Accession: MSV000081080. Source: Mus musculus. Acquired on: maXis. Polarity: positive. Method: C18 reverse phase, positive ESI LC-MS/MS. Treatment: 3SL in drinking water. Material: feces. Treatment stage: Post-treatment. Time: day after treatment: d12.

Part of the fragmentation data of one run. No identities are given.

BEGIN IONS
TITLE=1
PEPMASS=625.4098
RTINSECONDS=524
393.970 6
477.992 6
540.008 14
558.017 5
622.031 100
623.035 41
625.406 14
END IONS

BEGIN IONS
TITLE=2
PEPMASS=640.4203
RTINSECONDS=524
108.087 11
133.093 6
175.131 6
282.101 7
301.209 7
390.852 6
411.259 6
447.296 10
447.362 7
484.296 7
505.333 9
525.292 6
580.734 6
585.397 7
585.736 10
586.102 6
600.844 7
623.394 8
637.404 7
637.439 9
638.477 6
640.418 100
END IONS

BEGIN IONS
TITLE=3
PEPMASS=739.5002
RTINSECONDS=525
103.038 95
115.076 48
117.089 62
157.119 44
158.959 39
175.134 54
179.127 39
233.170 51
234.181 44
375.197 69
376.202 42
389.255 49
433.248 76
447.288 54
549.327 50
665.405 73
670.956 37
723.440 77
735.976 43
736.490 100
736.975 45
737.488 68
END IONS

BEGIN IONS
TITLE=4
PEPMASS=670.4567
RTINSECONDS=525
89.057 1
117.091 2
175.132 2
233.174 1
273.178 1
331.211 1
343.219 2
416.325 1
425.240 1
447.295 1
451.319 1
505.342 2
528.801 1
563.372 1
610.075 1
614.731 1
622.425 1
625.756 1
667.385 1
668.397 1
668.467 1
670.457 100
END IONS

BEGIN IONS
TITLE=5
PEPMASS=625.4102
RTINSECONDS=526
393.975 6
413.976 4
477.990 10
540.007 13
541.007 6
558.019 5
622.032 100
623.034 31
625.411 18
END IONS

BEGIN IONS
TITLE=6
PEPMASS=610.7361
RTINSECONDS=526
146.098 7
188.110 7
295.161 6
324.680 6
324.709 6
327.226 7
389.257 6
411.238 10
437.233 9
440.764 9
447.268 6
447.298 11
491.316 6
495.276 7
503.319 8
527.618 6
563.366 7
586.169 6
590.412 7
608.042 11
608.408 9
610.730 100
END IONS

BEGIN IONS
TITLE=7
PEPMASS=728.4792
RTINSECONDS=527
117.091 2
175.134 3
215.122 1
331.172 2
331.207 2
371.205 2
477.293 2
505.313 2
563.378 1
593.400 2
651.430 2
690.985 1
693.431 1
699.483 4
699.983 4
700.477 2
703.785 3
704.111 2
704.461 2
709.461 2
721.555 1
728.481 100
END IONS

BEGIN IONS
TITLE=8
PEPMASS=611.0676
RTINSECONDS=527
89.061 6
99.079 8
108.085 6
175.131 7
349.180 7
360.202 14
389.252 6
393.213 11
407.223 6
411.741 6
437.234 6
447.294 7
468.796 7
475.309 6
496.296 6
553.315 6
564.667 6
567.332 6
587.059 7
608.042 11
608.388 9
611.066 100
END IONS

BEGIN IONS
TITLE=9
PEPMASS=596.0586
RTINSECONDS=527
135.015 9
175.133 12
177.115 9
233.175 10
314.124 9
351.734 11
363.164 9
389.241 17
393.208 10
431.253 10
441.243 9
447.288 20
476.296 10
483.289 9
505.329 9
510.295 9
551.359 9
563.400 11
576.271 9
593.368 14
594.365 9
596.056 100
END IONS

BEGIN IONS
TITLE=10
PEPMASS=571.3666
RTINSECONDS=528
103.042 12
131.068 16
175.135 11
184.886 16
206.101 10
252.878 13
312.317 11
313.712 11
322.861 15
323.910 11
333.147 12
347.205 13
377.175 11
381.919 10
389.255 22
447.297 12
449.232 12
460.816 11
512.823 11
513.331 12
548.007 11
571.366 100
END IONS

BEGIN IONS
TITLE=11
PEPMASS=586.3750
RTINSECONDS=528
117.093 20
161.116 12
184.885 13
197.131 12
225.819 12
301.144 16
302.204 14
319.149 12
351.251 12
358.215 13
363.195 17
367.222 13
371.238 20
389.252 25
393.245 12
418.247 13
425.265 16
447.292 35
505.319 20
523.313 12
534.350 12
586.378 100
END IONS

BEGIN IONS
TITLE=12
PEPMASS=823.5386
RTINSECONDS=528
66.043 2
103.042 2
108.087 2
117.094 4
157.119 4
175.136 4
186.126 5
233.174 3
255.157 2
322.176 2
347.170 2
389.246 3
389.328 2
445.269 2
447.287 2
549.346 3
579.319 2
591.909 2
609.385 2
695.427 2
794.526 2
823.539 100
END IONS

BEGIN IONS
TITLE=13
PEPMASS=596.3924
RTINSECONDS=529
79.064 7
89.061 6
90.983 5
103.041 6
115.079 5
144.076 13
157.120 8
173.122 6
313.205 6
358.200 6
389.244 9
402.244 6
447.286 9
489.323 7
491.317 8
505.339 13
520.320 6
590.575 6
594.033 12
594.361 7
594.688 10
596.389 100
END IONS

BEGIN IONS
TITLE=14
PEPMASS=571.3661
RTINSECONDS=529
117.092 28
163.000 22
175.135 20
221.132 19
284.291 24
292.703 14
295.182 14
301.211 26
315.143 15
320.146 14
333.148 15
371.239 18
389.250 15
391.190 18
445.276 20
447.288 21
448.296 15
507.308 18
552.698 20
569.520 18
569.553 18
571.360 100
END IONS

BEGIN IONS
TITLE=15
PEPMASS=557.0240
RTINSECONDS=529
89.062 17
115.075 11
162.996 11
219.058 12
222.905 15
237.194 11
240.917 23
262.893 13
308.899 11
315.192 11
331.205 19
337.199 11
360.219 13
361.220 11
400.842 15
405.214 11
447.306 11
505.332 12
537.357 22
551.717 11
555.342 11
557.021 100
END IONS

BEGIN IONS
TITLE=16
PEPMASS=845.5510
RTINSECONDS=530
117.090 3
159.142 3
187.132 4
265.186 3
273.190 3
282.207 4
367.119 3
371.233 4
389.258 5
391.195 4
421.232 3
563.376 4
582.410 3
670.840 5
681.409 3
719.489 4
743.495 5
808.540 4
842.240 5
842.532 4
842.583 5
845.550 100
END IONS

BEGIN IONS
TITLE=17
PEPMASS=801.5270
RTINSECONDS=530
103.040 2
175.131 2
176.135 1
176.158 1
255.153 2
331.206 2
361.186 3
413.691 1
433.158 1
478.268 1
505.336 1
593.349 2
651.384 1
709.443 2
733.204 1
772.531 2
773.029 2
781.511 2
781.837 2
797.519 1
799.506 2
801.526 100
END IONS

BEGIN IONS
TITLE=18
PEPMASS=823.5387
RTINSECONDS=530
101.104 2
103.037 2
117.091 5
118.090 2
155.008 2
175.132 3
194.097 2
233.169 3
291.216 2
381.794 2
388.230 2
389.240 2
429.183 2
447.296 5
517.369 2
637.381 2
695.412 3
781.122 2
795.315 2
795.518 2
821.194 2
823.540 100
END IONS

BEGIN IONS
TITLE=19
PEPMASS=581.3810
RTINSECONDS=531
157.127 7
210.113 8
301.137 10
313.204 7
322.712 8
349.181 8
367.724 7
371.241 7
375.238 8
387.263 7
389.251 7
432.265 9
447.285 12
461.270 7
519.816 6
523.309 8
525.859 8
549.352 7
563.382 8
564.393 8
579.352 14
581.380 100
END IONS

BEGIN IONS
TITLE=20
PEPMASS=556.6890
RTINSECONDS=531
101.078 14
117.091 22
117.114 16
133.084 15
157.119 23
159.207 14
208.138 16
240.920 31
313.196 26
315.179 15
389.250 19
403.252 24
405.195 19
417.753 24
431.256 15
446.784 15
447.298 17
463.253 22
495.299 14
553.334 15
554.063 14
556.684 100
END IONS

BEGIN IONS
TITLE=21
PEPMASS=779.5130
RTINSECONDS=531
99.079 2
108.086 3
115.079 2
117.091 4
157.117 2
175.132 3
327.226 2
373.230 2
389.252 4
433.239 2
434.234 2
447.291 2
506.332 2
549.324 2
644.670 2
665.406 2
722.456 2
722.798 2
744.010 3
750.512 2
751.517 2
779.513 100
END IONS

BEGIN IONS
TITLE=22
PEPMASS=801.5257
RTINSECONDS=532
101.110 1
117.092 2
137.107 1
157.119 2
175.131 2
176.137 1
233.174 2
256.963 1
313.199 2
361.206 2
391.228 2
447.299 1
477.277 2
536.314 1
593.356 2
709.439 2
752.156 2
765.491 2
772.527 2
773.038 2
792.341 1
801.526 100
END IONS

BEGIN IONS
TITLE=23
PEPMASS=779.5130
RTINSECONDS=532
87.044 2
115.075 2
117.091 2
157.123 2
161.079 2
389.247 2
433.235 3
434.240 1
440.762 2
447.290 2
476.296 2
491.290 1
607.358 1
651.425 2
722.138 2
729.011 1
737.500 1
750.512 2
751.016 2
751.540 2
777.354 1
779.510 100
END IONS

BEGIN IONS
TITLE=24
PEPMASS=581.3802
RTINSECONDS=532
95.092 10
115.078 8
131.068 8
173.092 8
177.109 8
185.896 10
305.148 8
309.346 8
327.228 8
351.220 8
353.213 8
367.714 8
435.225 8
447.291 10
453.279 12
461.292 8
490.797 9
545.324 9
578.716 8
579.208 8
579.351 17
581.378 100
END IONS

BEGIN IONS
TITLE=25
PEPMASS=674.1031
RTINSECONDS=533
117.090 12
157.122 7
175.133 10
186.125 6
313.199 8
345.206 7
389.247 7
447.256 7
447.294 10
526.301 6
579.367 7
615.402 10
622.401 9
628.050 8
670.454 12
670.516 7
670.955 27
671.456 14
671.957 8
672.080 7
672.446 7
674.103 100
END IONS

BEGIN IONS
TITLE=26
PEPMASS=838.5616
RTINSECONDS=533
117.090 7
239.144 2
305.172 2
371.225 2
373.232 2
389.248 2
390.259 2
493.292 2
546.369 2
549.312 2
563.381 2
609.362 2
667.422 2
725.456 2
727.605 2
780.839 3
786.532 2
823.860 2
834.524 2
835.037 3
835.537 3
838.560 100
END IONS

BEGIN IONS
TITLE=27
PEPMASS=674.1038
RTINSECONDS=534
91.055 10
108.083 13
117.091 9
157.119 11
175.134 10
373.237 12
389.246 13
447.290 10
505.324 9
593.383 10
614.756 12
630.424 9
639.431 9
654.765 10
658.181 10
670.431 9
670.471 11
670.947 18
672.184 10
672.409 9
672.460 9
674.101 100
END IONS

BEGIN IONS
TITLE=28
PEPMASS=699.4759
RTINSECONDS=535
89.066 1
108.087 1
115.074 1
117.092 1
233.169 1
313.193 1
331.209 1
371.240 1
389.248 1
390.251 1
393.208 1
447.290 2
505.332 2
545.365 1
621.415 1
665.397 1
674.431 1
674.445 1
679.105 1
679.448 1
697.965 1
699.475 100
END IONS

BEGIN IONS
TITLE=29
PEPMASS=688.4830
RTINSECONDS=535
99.081 33
117.092 59
157.102 23
175.131 23
215.145 21
233.171 46
313.199 22
331.209 36
332.207 33
371.236 37
387.235 27
389.249 94
390.249 38
447.294 100
505.335 58
506.341 21
561.365 29
563.375 66
564.379 39
621.415 41
651.214 21
679.458 64
END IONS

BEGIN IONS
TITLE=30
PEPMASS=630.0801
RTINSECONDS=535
99.083 7
103.040 7
115.076 9
331.102 46
332.103 12
333.116 12
343.098 17
437.239 10
495.289 7
505.327 7
521.336 8
534.315 9
534.816 9
548.369 9
562.357 7
563.371 7
591.347 10
609.383 8
627.390 15
627.726 11
628.390 9
630.077 100
END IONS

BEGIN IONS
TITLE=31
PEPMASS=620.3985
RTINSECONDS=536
248.984 7
269.935 7
289.943 11
291.938 6
331.951 12
333.947 6
351.961 17
352.959 8
353.957 6
373.964 9
393.969 26
395.966 7
413.976 16
415.973 12
455.987 27
475.995 17
477.990 43
540.005 100
541.007 8
558.016 43
602.013 9
620.399 34
END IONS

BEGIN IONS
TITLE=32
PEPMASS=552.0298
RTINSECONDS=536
116.075 13
120.084 10
158.974 12
163.998 10
209.016 10
255.090 10
259.109 11
279.063 10
322.201 12
341.847 10
343.215 12
361.692 11
375.735 12
453.774 10
460.294 11
464.320 11
497.815 11
503.326 12
505.334 16
549.672 12
550.362 12
552.030 100
END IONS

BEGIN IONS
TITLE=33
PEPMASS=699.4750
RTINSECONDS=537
117.091 1
144.079 1
157.121 1
175.132 1
177.112 1
186.125 1
331.206 2
371.245 1
389.249 1
439.265 1
440.289 1
447.293 1
448.298 1
454.284 1
505.329 1
563.374 1
593.361 1
621.417 1
638.759 1
678.793 1
697.240 1
699.476 100
END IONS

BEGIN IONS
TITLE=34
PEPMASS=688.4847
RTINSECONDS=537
115.074 30
117.091 65
157.123 24
233.174 41
313.196 41
329.194 29
331.207 55
389.250 100
390.256 21
447.293 78
448.299 25
503.322 26
505.332 63
506.336 38
562.366 24
563.377 70
564.374 25
619.404 35
621.423 59
629.740 24
645.430 22
679.458 61
END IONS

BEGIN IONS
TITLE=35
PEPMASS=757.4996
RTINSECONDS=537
117.093 2
157.122 2
175.131 2
177.117 2
205.143 2
233.169 2
313.197 2
331.256 2
371.230 2
389.247 2
429.270 2
447.270 2
447.289 2
564.351 2
622.378 2
701.003 2
728.488 4
729.007 3
729.490 2
737.463 2
755.454 2
757.500 100
END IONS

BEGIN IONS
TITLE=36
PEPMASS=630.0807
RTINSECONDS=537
99.085 7
133.088 9
301.136 7
329.246 8
331.099 15
332.098 7
343.104 9
389.253 8
404.232 7
440.264 9
447.291 9
495.271 7
509.291 7
553.314 7
564.380 7
567.338 8
611.353 10
621.416 7
627.396 8
627.459 19
628.388 10
630.077 100
END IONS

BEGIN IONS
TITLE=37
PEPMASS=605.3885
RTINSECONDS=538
101.100 18
115.073 21
117.090 21
222.903 18
309.117 26
310.123 21
316.694 20
319.184 18
320.864 20
321.119 23
347.199 18
373.234 22
389.248 22
410.757 17
447.249 18
447.284 24
454.282 34
491.320 18
519.317 19
581.352 25
592.376 19
605.385 100
END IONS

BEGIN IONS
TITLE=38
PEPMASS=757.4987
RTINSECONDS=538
115.074 2
117.091 2
157.105 2
157.123 2
186.122 3
197.114 3
273.178 2
389.213 2
389.248 3
419.257 2
447.266 3
447.295 2
505.303 2
535.347 2
576.876 2
616.403 2
621.422 2
681.414 2
728.498 3
737.484 2
755.452 4
757.498 100
END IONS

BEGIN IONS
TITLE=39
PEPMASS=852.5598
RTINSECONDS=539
103.041 2
118.097 2
135.100 2
163.094 2
174.841 2
175.134 4
186.119 5
215.139 2
224.145 2
246.139 2
313.190 2
405.212 2
447.291 3
505.322 3
563.375 2
696.407 2
731.352 2
767.475 3
801.707 2
825.062 3
830.081 2
852.558 100
END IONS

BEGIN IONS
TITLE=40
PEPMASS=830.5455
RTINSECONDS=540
108.086 5
115.076 2
117.089 5
157.121 3
175.133 2
186.125 3
215.144 2
233.174 2
249.799 2
331.210 3
362.179 2
389.254 3
447.296 2
505.327 2
506.336 2
563.392 2
621.416 2
709.447 2
786.499 2
786.843 2
794.537 2
830.545 100
END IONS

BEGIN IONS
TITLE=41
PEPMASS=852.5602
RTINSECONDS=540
103.040 3
109.089 2
117.088 2
144.078 2
165.082 2
237.178 2
291.211 2
297.205 2
329.161 2
330.211 2
331.220 2
389.257 3
431.273 2
505.340 2
550.909 2
714.499 2
741.722 2
786.506 2
795.563 2
811.484 2
824.071 3
852.561 100
END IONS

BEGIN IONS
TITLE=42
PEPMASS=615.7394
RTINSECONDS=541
108.087 6
177.114 4
223.809 4
285.130 4
293.172 4
329.243 15
330.242 7
331.222 5
349.185 6
376.243 4
393.222 5
418.242 5
419.219 4
447.284 7
506.331 5
573.110 4
585.964 4
613.394 6
613.454 7
613.822 6
614.045 4
615.735 100
END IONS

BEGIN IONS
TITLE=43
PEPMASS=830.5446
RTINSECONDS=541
115.073 1
117.091 4
157.101 2
175.131 3
186.121 4
205.105 2
233.179 2
244.161 2
331.201 2
361.178 2
389.252 2
448.292 2
505.334 1
535.312 2
593.349 2
737.506 2
786.189 2
786.498 2
801.548 3
802.052 3
826.527 2
830.546 100
END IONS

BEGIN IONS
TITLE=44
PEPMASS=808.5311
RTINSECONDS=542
87.059 1
108.085 2
115.075 2
117.091 4
157.122 2
175.131 3
331.204 2
389.248 2
433.240 2
447.300 2
505.332 2
550.316 2
563.366 2
746.562 2
747.140 2
772.509 2
773.529 2
779.529 2
780.010 3
786.178 2
787.158 2
808.534 100
END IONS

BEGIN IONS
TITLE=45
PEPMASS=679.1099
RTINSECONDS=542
99.081 5
117.091 9
133.085 5
144.075 5
157.119 5
175.137 4
177.113 5
349.187 4
377.202 4
396.233 5
421.237 4
447.286 6
482.326 5
491.286 4
521.318 5
655.410 5
673.853 4
674.850 4
675.927 4
676.419 5
676.943 4
679.108 100
END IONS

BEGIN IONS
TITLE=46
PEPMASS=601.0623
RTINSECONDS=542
90.981 5
108.087 9
109.892 5
117.090 5
201.130 5
255.153 6
322.704 5
359.214 5
389.250 11
390.249 6
407.225 5
425.272 7
438.786 7
454.283 5
505.335 7
510.814 5
512.317 10
534.298 5
548.494 6
564.372 7
599.406 5
601.060 100
END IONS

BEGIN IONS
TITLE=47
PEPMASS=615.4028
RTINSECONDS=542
89.064 9
111.073 7
117.090 18
163.101 8
166.087 7
175.131 11
262.870 8
315.191 8
329.240 13
331.204 10
345.240 7
391.238 9
402.778 8
407.221 7
417.240 7
419.225 8
420.229 8
447.772 12
476.290 14
506.327 8
612.713 9
615.400 100
END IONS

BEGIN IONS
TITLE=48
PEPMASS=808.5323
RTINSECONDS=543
99.080 1
103.041 1
117.092 1
175.127 1
186.123 1
233.177 1
313.183 1
389.252 1
447.285 2
492.280 1
505.340 1
545.360 1
549.333 1
561.358 1
607.366 1
712.996 1
779.522 1
781.497 1
786.196 1
806.196 1
806.327 1
808.532 100
END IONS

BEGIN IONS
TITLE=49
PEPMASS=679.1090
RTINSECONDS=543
87.041 3
89.062 5
115.076 4
117.090 4
134.094 4
175.126 3
188.103 4
245.155 3
333.194 3
360.222 3
381.222 4
392.223 4
491.299 3
506.326 3
557.343 3
635.089 3
676.181 5
676.441 3
676.665 3
676.936 3
677.418 4
679.110 100
END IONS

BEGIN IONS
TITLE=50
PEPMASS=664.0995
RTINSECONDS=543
101.060 4
133.085 4
313.196 3
347.196 3
360.203 4
389.242 3
407.225 4
410.273 3
417.263 3
419.263 4
431.241 4
437.224 3
454.788 3
463.276 3
491.297 4
611.371 3
643.432 3
653.421 3
657.063 3
661.430 4
662.073 4
664.098 100
END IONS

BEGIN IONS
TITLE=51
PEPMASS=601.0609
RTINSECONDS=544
87.042 7
109.077 7
126.031 7
133.088 7
144.073 7
161.076 7
257.090 7
271.153 12
280.003 7
329.248 8
405.246 8
409.448 7
433.234 8
447.290 8
460.286 7
505.329 10
519.323 10
545.142 7
563.370 10
598.555 7
598.702 7
601.061 100
END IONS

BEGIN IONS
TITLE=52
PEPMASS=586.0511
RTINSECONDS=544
255.150 9
275.184 6
299.138 37
300.142 7
301.151 54
302.158 7
313.196 7
371.239 6
387.227 6
389.246 6
405.243 7
422.237 6
432.255 5
461.279 5
468.278 8
505.333 6
537.326 6
540.820 5
551.334 12
556.376 6
565.362 6
586.050 100
END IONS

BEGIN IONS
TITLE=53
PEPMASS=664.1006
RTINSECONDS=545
117.089 4
165.092 3
175.133 3
177.116 4
275.148 3
308.183 4
353.204 3
377.215 6
388.234 3
389.252 3
403.235 4
475.318 3
481.260 3
505.330 3
556.354 4
610.068 4
622.419 3
653.406 4
661.741 4
662.095 4
662.410 6
664.097 100
END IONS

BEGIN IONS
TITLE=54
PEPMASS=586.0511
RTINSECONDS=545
108.085 5
133.083 5
157.117 5
165.112 5
195.142 5
299.136 8
301.154 25
331.210 5
389.252 10
391.225 5
403.743 6
421.311 5
431.772 5
433.252 8
447.288 6
487.325 7
498.879 5
558.012 5
583.419 6
584.083 5
584.361 9
586.047 100
END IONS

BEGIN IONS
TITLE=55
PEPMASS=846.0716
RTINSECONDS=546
108.085 3
175.134 4
177.117 3
215.144 2
233.173 2
333.185 2
391.232 3
505.329 3
563.375 3
565.342 2
590.360 2
624.399 2
664.417 2
679.463 2
739.461 3
790.175 3
839.016 2
841.890 3
842.526 4
842.593 5
844.548 4
846.070 100
END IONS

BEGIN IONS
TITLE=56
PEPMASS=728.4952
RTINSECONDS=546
99.080 1
117.089 2
175.132 1
215.137 1
233.170 1
331.207 1
371.248 1
389.248 1
390.254 1
447.287 2
462.281 1
505.330 2
563.378 1
593.377 1
621.421 1
655.378 1
673.762 1
679.462 1
679.780 1
725.449 1
725.782 1
728.494 100
END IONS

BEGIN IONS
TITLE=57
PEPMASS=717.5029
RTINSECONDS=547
117.091 69
175.132 34
186.123 17
233.175 39
283.175 17
313.195 35
331.207 50
349.180 16
371.244 22
387.234 20
389.249 73
403.243 18
447.290 100
503.314 16
505.332 53
506.333 18
563.376 60
564.376 22
619.394 20
621.418 44
623.422 16
679.463 39
END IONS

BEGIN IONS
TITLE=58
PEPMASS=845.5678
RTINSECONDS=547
99.082 2
158.092 2
175.131 2
233.175 2
389.250 2
447.286 4
507.308 2
545.379 2
549.355 2
623.388 2
681.436 2
712.146 2
728.494 2
781.582 2
797.519 2
841.545 3
841.607 3
841.895 2
842.237 4
842.353 2
842.577 2
845.567 100
END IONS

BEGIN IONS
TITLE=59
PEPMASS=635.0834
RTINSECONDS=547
99.081 3
117.094 6
133.085 4
159.141 4
226.953 4
319.168 6
331.208 5
390.257 4
396.217 4
417.257 6
454.261 5
477.306 3
505.325 3
519.337 4
549.351 3
570.362 4
609.383 6
632.146 6
632.402 12
632.909 5
633.091 4
635.082 100
END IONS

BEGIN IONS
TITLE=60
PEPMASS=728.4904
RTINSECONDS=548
117.090 1
133.084 1
157.126 1
175.131 2
177.111 1
186.121 1
313.193 1
331.206 1
389.245 2
421.235 1
445.269 1
447.289 2
483.785 1
503.323 1
505.328 1
506.333 1
537.311 1
564.380 1
621.415 1
679.449 2
726.381 1
728.490 100
END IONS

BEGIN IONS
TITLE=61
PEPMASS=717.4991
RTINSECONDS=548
115.075 37
117.091 85
133.081 22
157.119 51
175.129 44
233.170 43
313.195 46
331.206 52
371.241 31
389.247 82
445.274 24
447.289 96
448.290 21
503.310 20
505.329 83
561.356 21
563.371 100
564.373 20
621.412 63
622.412 25
679.455 34
713.789 43
END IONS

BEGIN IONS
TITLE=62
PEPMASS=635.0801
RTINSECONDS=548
89.059 4
157.122 4
175.140 4
177.110 3
226.948 4
314.198 3
371.237 3
373.224 3
377.209 3
389.243 5
390.248 3
421.200 3
431.265 4
438.265 3
447.284 4
487.322 4
563.365 3
567.331 4
593.373 5
631.889 6
632.391 11
635.077 100
END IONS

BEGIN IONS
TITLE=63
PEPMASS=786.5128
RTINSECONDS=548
117.091 4
331.170 3
389.217 3
389.248 3
447.252 3
505.290 2
505.331 5
563.337 3
563.372 2
726.816 2
727.465 2
727.787 2
737.468 2
742.143 3
742.474 2
743.146 2
757.509 6
758.006 2
758.523 2
759.024 2
778.471 2
786.514 100
END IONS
